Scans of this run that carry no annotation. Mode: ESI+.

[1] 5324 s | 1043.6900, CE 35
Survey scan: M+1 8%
mass	Int. [%]
502.5284	7
503.5355	21
504.4637	30
505.3720	33
506.4873	12
520.3607	38
521.4186	62
522.3961	100
523.4131	63
524.4649	20
534.4497	2
535.3942	2
536.4072	7
537.5996	2
624.3164	5
625.6059	5
627.0341	10
984.4464	6

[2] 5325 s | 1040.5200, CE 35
mass	Int. [%]
502.4363	36
503.4052	4
520.3494	100
521.3505	12
534.4325	9
623.2844	15
624.4537	2
980.3798	2

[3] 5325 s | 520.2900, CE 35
mass	Int. [%]
183.9811	15
502.4176	100

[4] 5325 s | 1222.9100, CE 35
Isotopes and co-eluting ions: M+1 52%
mass	Int. [%]
502.4522	5
520.3848	31
534.3752	6
554.9497	2
626.1703	3
644.5311	9
677.8610	4
685.7576	5
701.4575	2
702.8615	15
703.5154	100
806.5892	11

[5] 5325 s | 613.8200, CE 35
mass	Int. [%]
557.5316	100

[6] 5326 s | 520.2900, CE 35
mass	Int. [%]
183.9883	13
502.4317	100

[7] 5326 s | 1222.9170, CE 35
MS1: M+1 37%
mass	Int. [%]
376.9918	2
502.4001	13
520.2502	36
520.8651	6
534.5479	12
685.3201	5
703.3384	100
806.5489	10
879.2368	3
990.4760	9
991.3561	3
1090.2112	17
1092.4874	2
1163.9669	5
1169.5249	2

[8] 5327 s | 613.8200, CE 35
mass	Int. [%]
165.9170	100
225.7983	53
236.0082	53
400.1592	53
404.0938	30
454.6894	51

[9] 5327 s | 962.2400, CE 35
mass	Int. [%]
733.7914	51
915.7484	100

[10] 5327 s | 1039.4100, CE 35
mass	Int. [%]
502.3880	34
520.4728	100
534.4556	5
623.3661	10
980.6733	3

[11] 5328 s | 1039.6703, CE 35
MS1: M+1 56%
mass	Int. [%]
502.5094	37
520.4274	100
534.4747	9
623.3403	8
980.5996	4

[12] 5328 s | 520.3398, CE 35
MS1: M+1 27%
mass	Int. [%]
183.9669	13
502.4197	100

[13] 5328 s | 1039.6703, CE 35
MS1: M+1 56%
mass	Int. [%]
502.4233	31
503.5065	14
520.3939	100
521.4775	35
534.4050	7
535.2249	5
623.2185	11
624.3062	4

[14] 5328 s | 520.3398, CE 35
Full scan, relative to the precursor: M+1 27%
mass	Int. [%]
183.9931	17
184.9977	6
503.4232	100
504.4184	35

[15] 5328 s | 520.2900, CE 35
mass	Int. [%]
184.0578	16
502.3923	100

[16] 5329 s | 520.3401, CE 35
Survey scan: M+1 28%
mass	Int. [%]
184.0511	21
502.4187	100

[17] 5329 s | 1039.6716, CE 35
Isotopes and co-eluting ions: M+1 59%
mass	Int. [%]
502.4017	35
520.4509	100
534.5079	6
623.2856	10
980.5518	3

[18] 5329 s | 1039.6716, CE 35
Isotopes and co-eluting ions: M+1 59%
mass	Int. [%]
502.4717	29
503.4515	14
520.4170	100
521.4450	37
534.4664	4
535.4385	3
623.3276	10
624.3277	5

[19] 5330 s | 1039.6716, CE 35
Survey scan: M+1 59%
mass	Int. [%]
502.4319	31
503.4345	35
504.6038	11
520.3724	90
521.3450	100
522.4677	29
534.5105	8
535.4247	4
536.3981	2
623.2842	7
624.3623	11
625.2611	3

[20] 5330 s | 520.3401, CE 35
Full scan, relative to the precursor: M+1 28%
mass	Int. [%]
183.9635	16
184.9613	5
503.4308	100
504.3779	47

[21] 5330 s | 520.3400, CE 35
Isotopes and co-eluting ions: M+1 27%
mass	Int. [%]
184.0647	16
502.4500	100

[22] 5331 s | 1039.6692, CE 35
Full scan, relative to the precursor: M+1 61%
mass	Int. [%]
502.4288	32
520.3211	100
534.3125	9
623.2896	10

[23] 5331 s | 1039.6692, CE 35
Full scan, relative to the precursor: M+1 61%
mass	Int. [%]
502.4094	31
503.4738	9
520.3965	100
521.4199	23
534.4607	6
623.3363	10
624.4660	2

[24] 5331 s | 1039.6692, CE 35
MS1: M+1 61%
mass	Int. [%]
502.4871	31
503.4771	35
504.4412	12
520.3939	96
521.3651	100
522.4277	38
534.4110	8
535.5283	5
536.4954	4
623.3059	9
624.2437	15
625.3258	4
981.5369	2

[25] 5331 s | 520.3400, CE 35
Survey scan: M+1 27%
mass	Int. [%]
184.0495	20
185.0689	6
186.1681	5
503.3605	100
504.5013	96

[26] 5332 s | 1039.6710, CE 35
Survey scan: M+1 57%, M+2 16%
mass	Int. [%]
502.4017	31
503.3806	37
504.4618	5
520.3909	95
521.3207	100
522.4427	14
534.5255	7
535.4583	5
623.2687	7
624.3679	15

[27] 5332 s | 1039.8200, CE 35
mass	Int. [%]
502.4405	33
520.3773	100
534.4784	7
623.2668	10
980.5967	2

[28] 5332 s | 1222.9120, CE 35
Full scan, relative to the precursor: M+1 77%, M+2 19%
mass	Int. [%]
502.4803	27
520.5192	33
534.6206	6
644.6570	5
685.2756	8
685.9487	3
702.8468	21
703.4646	100
806.5465	13
990.1118	3
1090.2919	6
1091.1547	4
1210.3077	4

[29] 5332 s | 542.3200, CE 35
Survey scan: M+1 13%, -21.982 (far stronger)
mass	Int. [%]
483.4305	100

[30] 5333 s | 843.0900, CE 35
mass	Int. [%]
315.4567	39
375.5729	30
423.5801	54
657.0746	38
697.4218	100

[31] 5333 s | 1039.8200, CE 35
mass	Int. [%]
443.4344	2
502.5035	29
520.3507	100
534.4553	5
623.3792	12
980.5170	3

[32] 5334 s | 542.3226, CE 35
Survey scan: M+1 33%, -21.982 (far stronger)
mass	Int. [%]
483.2859	100
512.5013	4

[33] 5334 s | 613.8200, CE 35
mass	Int. [%]
189.2315	11
305.1039	14
329.2614	36
333.3416	38
390.4388	14
452.1084	32
455.0300	49
539.6557	61
542.9594	25
596.3963	100

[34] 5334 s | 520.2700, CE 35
mass	Int. [%]
184.0881	17
502.4208	100

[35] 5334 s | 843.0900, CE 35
mass	Int. [%]
389.2570	38
444.9833	100
596.6987	72
659.6828	50
661.4340	37

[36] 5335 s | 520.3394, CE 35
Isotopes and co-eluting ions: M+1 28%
mass	Int. [%]
184.0200	21
502.4012	100
503.4019	56

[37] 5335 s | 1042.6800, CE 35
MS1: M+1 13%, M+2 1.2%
mass	Int. [%]
502.5335	18
503.4958	41
504.4500	27
505.4578	3
520.4148	58
521.3422	100
522.3983	82
523.4764	35
534.3710	4
535.3176	4
536.4393	5
537.4408	2
624.3110	8
625.3916	7
626.4711	3
982.3938	4
983.6228	3

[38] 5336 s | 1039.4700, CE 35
mass	Int. [%]
502.4204	35
520.3593	100
534.5173	8
623.3397	11
980.4592	3

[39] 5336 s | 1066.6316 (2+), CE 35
mass	Int. [%]
502.5631	7
520.4720	27
677.3496	13
1039.6241	65
1092.4495	100
1093.4827	19
1509.0170	7
1509.6217	6
1610.8888	11
1611.8756	40
1612.6906	68
1898.3214	43
1901.4327	9
1929.4686	26
1930.6869	13
1948.7034	22
1955.9299	11
1970.6188	36
1978.2268	15
1980.9008	44
1981.9119	22
1992.6917	6

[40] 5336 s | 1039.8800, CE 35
mass	Int. [%]
502.4681	35
520.4042	100
534.5046	9
623.3055	9
980.6128	2

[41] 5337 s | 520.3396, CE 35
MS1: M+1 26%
mass	Int. [%]
183.9904	19
502.4265	100
503.3994	50

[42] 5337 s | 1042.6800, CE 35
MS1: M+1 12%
mass	Int. [%]
502.3786	18
503.5009	29
504.4293	20
505.3997	8
520.3901	55
521.3718	100
522.3879	79
523.3612	19
534.4288	4
535.5425	5
536.4368	5
623.3094	5
624.3041	8
625.3644	8
626.4781	2
982.3999	3

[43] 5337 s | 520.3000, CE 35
mass	Int. [%]
184.0398	16
502.3931	100

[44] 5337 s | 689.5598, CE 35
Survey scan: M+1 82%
mass	Int. [%]
466.7424	73
558.6607	35
671.5771	100

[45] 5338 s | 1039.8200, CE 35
mass	Int. [%]
502.4893	34
520.3792	100
534.3514	8
623.3497	11
980.5646	2

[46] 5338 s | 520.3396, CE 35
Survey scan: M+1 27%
mass	Int. [%]
184.0041	21
502.3985	100
503.4160	42

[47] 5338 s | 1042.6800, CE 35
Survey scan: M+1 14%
mass	Int. [%]
502.4009	15
503.4050	35
504.3938	27
505.4527	7
520.4104	55
521.3716	100
522.3945	70
523.4120	14
534.4951	5
535.4159	7
536.4375	4
623.2620	3
624.2015	9
625.2475	11
626.3274	4
983.7048	3

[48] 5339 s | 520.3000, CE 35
mass	Int. [%]
183.9709	20
502.3926	100

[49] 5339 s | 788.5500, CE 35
mass	Int. [%]
373.3088	16
603.5984	100
743.0705	100

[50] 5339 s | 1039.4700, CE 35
mass	Int. [%]
502.3752	26
520.3528	100
534.4705	6
623.2159	9

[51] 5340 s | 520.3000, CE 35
mass	Int. [%]
183.9796	15
502.4122	100

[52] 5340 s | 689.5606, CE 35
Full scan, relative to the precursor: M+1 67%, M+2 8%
mass	Int. [%]
322.0582	10
647.7380	18
671.6150	100

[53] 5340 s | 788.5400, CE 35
mass	Int. [%]
438.3727	100
573.7072	53
702.4481	45
741.9338	46

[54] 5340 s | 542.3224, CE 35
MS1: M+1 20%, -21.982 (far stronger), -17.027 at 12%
mass	Int. [%]
483.3603	100

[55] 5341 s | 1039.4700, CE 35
mass	Int. [%]
502.3757	36
520.4331	100
534.4537	7
623.3586	11

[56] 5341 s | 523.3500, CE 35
mass	Int. [%]
184.0279	11
186.1505	7
502.7186	3
503.4354	9
504.4614	42
505.5102	100

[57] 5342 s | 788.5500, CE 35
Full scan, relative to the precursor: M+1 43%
mass	Int. [%]
372.4222	6
451.4532	10
568.1746	4
603.5740	100
657.4886	4
690.7889	6

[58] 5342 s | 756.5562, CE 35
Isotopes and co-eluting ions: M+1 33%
mass	Int. [%]
491.6741	32
698.6824	40
724.0562	100

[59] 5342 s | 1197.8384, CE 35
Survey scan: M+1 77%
mass	Int. [%]
502.4386	23
520.4246	63
521.4696	5
534.4841	10
676.2314	5
677.6384	9
678.5974	100
692.6486	7
703.3257	4
781.3423	7
1138.7189	7

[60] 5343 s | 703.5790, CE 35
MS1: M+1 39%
mass	Int. [%]
202.9539	4
266.1344	5
288.0639	9
364.3936	16
365.2891	6
421.3792	3
520.3688	3
521.4259	3
577.5961	5
615.7486	2
685.5227	100

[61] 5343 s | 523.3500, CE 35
mass	Int. [%]
184.0239	19
185.1351	7
186.0762	9
502.5102	5
503.6926	11
504.4633	100
505.4454	81

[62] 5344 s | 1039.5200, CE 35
mass	Int. [%]
502.4986	35
520.3525	100
534.3613	11
623.3973	10
980.5183	2

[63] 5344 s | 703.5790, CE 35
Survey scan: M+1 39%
mass	Int. [%]
626.3116	5
627.6057	3
682.4271	3
685.4575	100
686.5939	35

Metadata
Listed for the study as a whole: food metagenome, blank sample
MS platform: LTQ-FT (Thermo Fisher Scientific)
Sample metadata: food: Bread; organism: food metagenome
Dataset: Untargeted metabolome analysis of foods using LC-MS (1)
